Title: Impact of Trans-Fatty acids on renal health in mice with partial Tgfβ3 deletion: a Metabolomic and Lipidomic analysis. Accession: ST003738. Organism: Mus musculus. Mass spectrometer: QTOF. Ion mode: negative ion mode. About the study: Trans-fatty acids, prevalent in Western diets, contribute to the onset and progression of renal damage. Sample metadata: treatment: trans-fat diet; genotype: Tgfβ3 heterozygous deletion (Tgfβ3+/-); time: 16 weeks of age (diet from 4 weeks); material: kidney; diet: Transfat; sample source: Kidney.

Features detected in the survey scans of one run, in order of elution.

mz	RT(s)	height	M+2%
1061.636	1138	1.3e3	-
160.976	1140	1.2e3	-
797.653	1140	1.2e3	-
771.487	1140	1.0e3	-
685.593	1140	9.2e2	-
774.556	1141	2.1e3	-
180.916	1141	9.3e2	-
218.869	1141	8.9e2	-
760.607	1142	1.6e3	-
117.931	1143	9.4e2	-
646.614	1144	1.6e3	-
775.556	1144	1.2e3	-
860.635	1145	9.9e2	-
1003.602	1146	9.6e2	-
532.019	1147	2.6e3	-
1118.138	1147	1.1e3	-
712.645	1148	3.1e3	-
1098.189	1148	8.5e2	-
262.859	1148	8.5e2	-
765.623	1149	1.3e3	-
779.547	1149	1.2e3	-
161.894	1149	9.2e2	-
1002.598	1150	9.9e2	-
175.962	1150	9.5e2	-
1102.142	1151	1.3e3	-
524.973	1151	1.1e3	-
769.506	1151	1.1e3	-
299.935	1152	2.2e3	-
1125.170	1152	2.0e3	-
837.558	1152	1.0e3	-
374.955	1153	1.6e3	-
1110.174	1153	1.2e3	-
533.021	1153	1.1e3	-
396.889	1153	8.7e2	-
329.029	1154	1.2e3	-
1112.171	1154	1.1e3	-
738.662	1156	1.1e3	-
1096.198	1156	9.4e2	-
1104.134	1156	8.4e2	-
1101.146	1157	1.4e3	-
97.932	1158	8.4e2	-
847.677	1159	1.6e3	-
878.704	1159	1.1e3	-
1103.141	1160	1.1e3	-
164.895	1160	9.8e2	-
218.869	1160	9.7e2	-
913.662	1161	1.5e3	-
449.971	1162	1.1e3	-
894.082	1163	8.5e2	-
877.700	1164	1.9e3	-
340.984	1165	8.8e2	-
328.956	1166	2.5e3	-
1100.146	1166	1.3e3	-
250.145	1166	1.1e3	-
295.991	1166	9.3e2	-
670.029	1167	1.2e3	-
375.951	1168	2.6e3	-
1114.144	1168	2.0e3	-
1116.140	1168	1.8e3	-
355.029	1169	2.7e3	-
447.974	1169	1.9e3	-
914.667	1169	1.1e3	-
1126.168	1170	1.8e3	-
596.007	1170	1.5e3	-
158.892	1170	9.3e2	-
1115.144	1171	1.5e3	-
1051.943	1171	1.1e3	-
744.048	1171	9.2e2	-
162.839	1172	1.2e3	-
521.992	1174	1.4e3	-
1185.193	1174	8.7e2	-
181.926	1174	8.4e2	-
598.007	1175	8.5e2	-
196.920	1176	9.0e2	-
146.962	1177	1.2e3	-
814.489	1178	1.3e3	-
804.461	1179	2.8e3	45
794.431	1179	2.5e3	79
790.482	1179	1.0e3	-
115.990	1179	9.0e2	-
254.986	1179	8.7e2	-
208.984	1179	8.4e2	-
160.985	1180	1.2e3	-
608.037	1181	9.4e2	-
57.951	1181	8.7e2	-
142.897	1181	8.4e2	-
1124.169	1183	1.9e3	-
176.952	1183	1.2e3	-
173.871	1183	9.9e2	-
1088.159	1183	8.5e2	-
163.924	1185	1.0e3	-
150.009	1185	8.7e2	-
756.671	1186	9.5e2	-
321.212	1186	8.8e2	-
462.878	1187	9.3e2	-
1117.140	1188	1.2e3	-
780.579	1188	1.1e3	-
776.569	1189	1.5e3	-
773.499	1189	1.2e3	-
762.621	1189	1.1e3	-
